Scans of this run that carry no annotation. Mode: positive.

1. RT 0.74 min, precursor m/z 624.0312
393.9694	3%;
455.9850	3%;
475.9919	3%;
477.9880	4%;
540.0045	13%;
558.0153	3%;
622.0286	100%;
624.0309	3%

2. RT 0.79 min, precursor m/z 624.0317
393.9692	2%;
455.9864	2%;
475.9909	3%;
477.9876	4%;
540.0045	11%;
558.0143	4%;
622.0288	100%

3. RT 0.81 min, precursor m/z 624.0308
331.9524	3%;
393.9695	3%;
413.9758	2%;
415.9713	2%;
455.9861	3%;
475.9913	3%;
477.9879	5%;
540.0045	11%;
541.0071	2%;
558.0144	4%;
622.0287	100%;
624.0307	2%

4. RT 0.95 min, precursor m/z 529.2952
100.0745	14%;
143.1170	15%;
171.1472	36%;
195.0705	15%;
197.1229	17%;
199.1441	31%;
214.1201	18%;
215.1327	16%;
217.1166	100%;
218.1172	20%;
255.0959	20%;
272.1245	14%;
297.1069	41%;
313.1799	25%;
314.1309	35%;
331.1587	19%;
441.2096	15%;
529.2987	15%

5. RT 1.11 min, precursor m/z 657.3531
147.0764	49%;
171.1149	24%;
171.1524	17%;
195.0798	19%;
199.1059	28%;
199.1452	30%;
230.1131	19%;
248.1225	29%;
279.0922	18%;
327.1645	28%;
340.1821	15%;
345.1760	100%;
346.1729	16%;
380.0281	15%;
441.2003	20%;
459.2198	37%;
524.2257	20%;
657.3580	23%

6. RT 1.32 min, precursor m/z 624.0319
393.9698	3%;
455.9865	2%;
475.9912	2%;
477.9875	4%;
540.0049	12%;
558.0156	4%;
622.0293	100%;
624.0324	2%

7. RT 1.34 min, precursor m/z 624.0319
393.9705	3%;
413.9760	2%;
455.9854	2%;
475.9921	3%;
477.9878	5%;
540.0048	12%;
558.0151	4%;
622.0288	100%;
624.0316	2%

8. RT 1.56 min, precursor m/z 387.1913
112.0868	18%;
129.1029	14%;
130.0556	14%;
157.1042	26%;
167.0799	21%;
187.0713	13%;
205.0788	15%;
210.1630	19%;
225.1718	53%;
226.1731	16%;
229.1522	14%;
242.1959	35%;
252.1787	17%;
269.2061	19%;
270.1895	29%;
313.2343	55%;
368.1918	21%;
385.2172	100%

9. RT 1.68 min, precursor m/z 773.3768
121.0719	9%;
176.9088	10%;
197.0141	9%;
233.0383	9%;
259.0867	10%;
341.1714	10%;
382.6795	8%;
384.7705	11%;
385.2186	48%;
386.2203	17%;
390.1622	15%;
456.1312	9%;
473.2098	9%;
548.2175	10%;
552.2321	11%;
622.0182	10%;
667.2993	9%;
773.3748	100%

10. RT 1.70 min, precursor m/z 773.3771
112.0495	11%;
201.1114	12%;
203.1518	10%;
289.1216	10%;
341.1604	14%;
347.8011	10%;
359.1278	12%;
368.1942	13%;
384.6536	13%;
385.2195	44%;
408.1174	10%;
477.1833	12%;
488.9614	12%;
564.4910	11%;
603.0121	12%;
660.0075	10%;
691.7347	11%;
773.3752	100%

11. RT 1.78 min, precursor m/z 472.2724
120.0841	11%;
153.1013	27%;
157.1307	14%;
171.1116	25%;
181.0975	14%;
185.1290	44%;
187.1066	100%;
188.1088	28%;
195.0854	10%;
199.1054	15%;
209.0934	15%;
258.1501	10%;
262.1577	10%;
270.1436	15%;
280.1245	11%;
285.2209	10%;
288.1566	20%;
454.2761	11%

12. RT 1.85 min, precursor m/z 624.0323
393.9701	3%;
413.9756	2%;
415.9707	2%;
455.9858	3%;
475.9924	3%;
477.9880	5%;
540.0048	11%;
558.0152	4%;
622.0288	100%

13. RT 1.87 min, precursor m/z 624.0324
393.9679	4%;
455.9862	3%;
475.9927	3%;
477.9880	5%;
540.0044	11%;
558.0143	4%;
622.0288	100%

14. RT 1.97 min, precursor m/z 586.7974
147.0748	27%;
155.9034	20%;
171.1121	30%;
187.1063	37%;
227.1757	21%;
229.1614	24%;
245.1270	19%;
284.1276	28%;
330.1718	22%;
345.1630	19%;
362.1741	19%;
369.0993	20%;
391.9782	20%;
422.1271	20%;
475.9912	22%;
481.2517	23%;
558.0172	100%;
559.0056	24%

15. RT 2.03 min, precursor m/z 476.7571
110.0703	69%;
129.1030	61%;
130.0858	23%;
147.1142	25%;
164.1183	34%;
166.0596	65%;
187.1046	21%;
203.0977	23%;
209.1394	21%;
220.1072	30%;
223.1525	29%;
227.1010	22%;
237.1340	100%;
240.1340	28%;
251.1515	39%;
276.1497	29%;
352.1970	21%;
427.7282	24%

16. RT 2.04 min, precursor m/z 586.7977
139.0873	11%;
143.1138	15%;
171.1479	16%;
175.1062	12%;
185.0887	13%;
187.1066	100%;
197.0932	10%;
213.1599	12%;
226.1198	17%;
244.1278	13%;
301.1330	11%;
309.9453	10%;
322.0398	12%;
328.1571	11%;
413.9663	12%;
475.9959	11%;
527.2845	15%;
558.0107	45%

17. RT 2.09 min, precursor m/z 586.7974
130.0881	13%;
185.0871	10%;
187.1077	100%;
188.1115	12%;
203.1035	16%;
209.0957	8%;
212.1042	8%;
229.0932	13%;
244.1263	9%;
245.1154	14%;
267.0968	21%;
301.1487	10%;
328.1627	16%;
446.2220	14%;
475.9920	9%;
527.2829	10%;
545.2881	9%;
558.0162	21%

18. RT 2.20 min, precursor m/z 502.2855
136.0745	4%;
141.1004	9%;
169.0975	12%;
169.1324	4%;
171.1124	9%;
187.1428	8%;
197.1275	33%;
198.1307	6%;
199.1079	11%;
215.1388	10%;
217.1177	100%;
218.1199	10%;
229.1533	7%;
268.1658	11%;
270.1425	5%;
288.1551	14%;
312.1927	5%;
502.2806	4%

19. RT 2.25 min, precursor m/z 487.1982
110.0696	82%;
120.0788	78%;
129.0989	15%;
133.0587	100%;
156.0751	14%;
171.1091	27%;
181.0930	16%;
187.1043	55%;
197.1252	14%;
199.0679	20%;
225.0957	29%;
227.0644	21%;
235.1153	23%;
236.0650	15%;
253.0903	32%;
263.0981	16%;
364.1221	16%;
468.1770	23%

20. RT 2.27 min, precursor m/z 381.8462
110.0682	100%;
112.0833	12%;
117.0627	9%;
120.0778	29%;
127.0457	12%;
129.0992	15%;
136.0711	8%;
145.0573	8%;
156.0725	82%;
157.0761	8%;
172.0667	9%;
173.1229	18%;
199.1026	15%;
221.1232	10%;
227.0975	18%;
237.1278	14%;
244.1597	9%;
287.1419	19%

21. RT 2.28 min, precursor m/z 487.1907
110.0681	100%;
120.0771	82%;
129.0981	76%;
133.0569	97%;
161.0883	50%;
171.1080	42%;
183.1444	26%;
185.1580	32%;
186.0897	39%;
187.1017	42%;
199.1016	33%;
201.1195	33%;
215.1320	36%;
225.0932	40%;
235.1142	33%;
243.1082	27%;
253.0837	84%;
364.1212	28%

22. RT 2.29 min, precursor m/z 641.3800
129.0990	34%;
155.1132	14%;
201.1163	12%;
214.1859	13%;
215.1331	82%;
269.1537	34%;
285.2224	12%;
295.2045	12%;
312.1487	12%;
313.2143	24%;
329.1736	24%;
365.2096	16%;
382.2350	41%;
383.2379	12%;
410.2289	60%;
411.2305	13%;
427.2561	22%;
641.3776	100%

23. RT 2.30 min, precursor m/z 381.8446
110.0683	100%;
120.0772	34%;
127.0451	10%;
129.0986	15%;
136.0729	10%;
147.1083	17%;
156.0721	72%;
173.0857	9%;
173.1222	15%;
199.1011	16%;
201.0813	17%;
215.1314	9%;
216.0904	9%;
221.1228	12%;
227.0965	20%;
244.1589	27%;
287.1398	13%;
341.2080	33%

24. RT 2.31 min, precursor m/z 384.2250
95.0595	12%;
110.0679	63%;
120.0777	33%;
129.0989	26%;
130.0834	14%;
136.0714	35%;
147.1091	23%;
156.0717	30%;
157.1294	24%;
173.0858	24%;
173.1227	25%;
185.1231	15%;
195.1068	13%;
199.1004	20%;
201.0819	28%;
226.1477	13%;
244.1573	100%;
341.2066	76%

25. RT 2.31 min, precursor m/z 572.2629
110.0672	55%;
129.0979	67%;
156.0725	100%;
187.0991	67%;
197.1235	59%;
212.0966	62%;
214.1489	99%;
215.1332	49%;
217.0737	48%;
225.1155	71%;
231.0883	80%;
242.1407	42%;
245.1059	47%;
339.1524	81%;
357.1665	45%;
411.2090	42%;
438.2229	41%;
557.2754	44%

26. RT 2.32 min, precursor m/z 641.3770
136.0707	52%;
147.0719	80%;
159.0705	42%;
173.1217	73%;
197.1207	50%;
201.1158	77%;
215.1330	75%;
224.1724	43%;
228.1270	100%;
229.1466	66%;
246.1132	40%;
299.1649	46%;
327.1916	56%;
329.1717	91%;
410.2264	87%;
427.2556	63%;
445.2298	41%;
641.3791	91%

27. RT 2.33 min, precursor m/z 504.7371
129.0619	45%;
129.0976	34%;
130.0822	25%;
136.0712	92%;
147.1081	40%;
187.1007	35%;
196.1379	79%;
197.1219	100%;
201.1169	22%;
202.0751	22%;
214.1478	38%;
215.0957	26%;
230.0690	60%;
258.1362	62%;
276.1458	46%;
279.0883	18%;
393.1279	33%;
453.1932	48%

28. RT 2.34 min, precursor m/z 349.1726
110.0675	9%;
120.0750	4%;
129.0979	14%;
130.0826	3%;
136.0717	8%;
143.1134	3%;
166.0570	3%;
173.1225	4%;
178.1265	3%;
187.0999	5%;
188.1023	6%;
201.1169	3%;
207.1050	8%;
209.1352	4%;
223.1450	3%;
227.0954	3%;
244.1596	3%;
349.1723	100%

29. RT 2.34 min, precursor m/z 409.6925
110.0676	37%;
120.0765	17%;
129.0974	17%;
130.0450	25%;
136.0714	18%;
143.1128	11%;
148.0549	26%;
159.0860	32%;
166.0559	39%;
200.1314	12%;
209.1333	23%;
220.1003	36%;
223.1489	13%;
237.1266	100%;
251.1411	18%;
316.1654	13%;
334.1757	10%;
350.2057	37%

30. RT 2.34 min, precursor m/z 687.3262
129.0988	37%;
130.0450	54%;
136.0722	30%;
147.0715	100%;
148.0685	34%;
157.1278	86%;
171.0726	37%;
185.1223	73%;
201.1174	48%;
212.0976	30%;
228.1257	38%;
231.0915	41%;
234.1122	32%;
248.1158	62%;
299.1599	41%;
442.2149	54%;
513.2470	30%;
529.2441	52%

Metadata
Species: Homo sapiens
Mass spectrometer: maXis
Preparation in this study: C18 reversed-phase LC-MS/MS, positive polarity, maXis instrument.
Sample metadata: material: stool; clinical group: inflammatory bowel disease; method: C18 LC-MS/MS, positive mode, maXis
Dataset: IBD Biobank Stool Samples - C18-LC-MS/MS Positive Polarity
Tags: Human, IBD, Stool
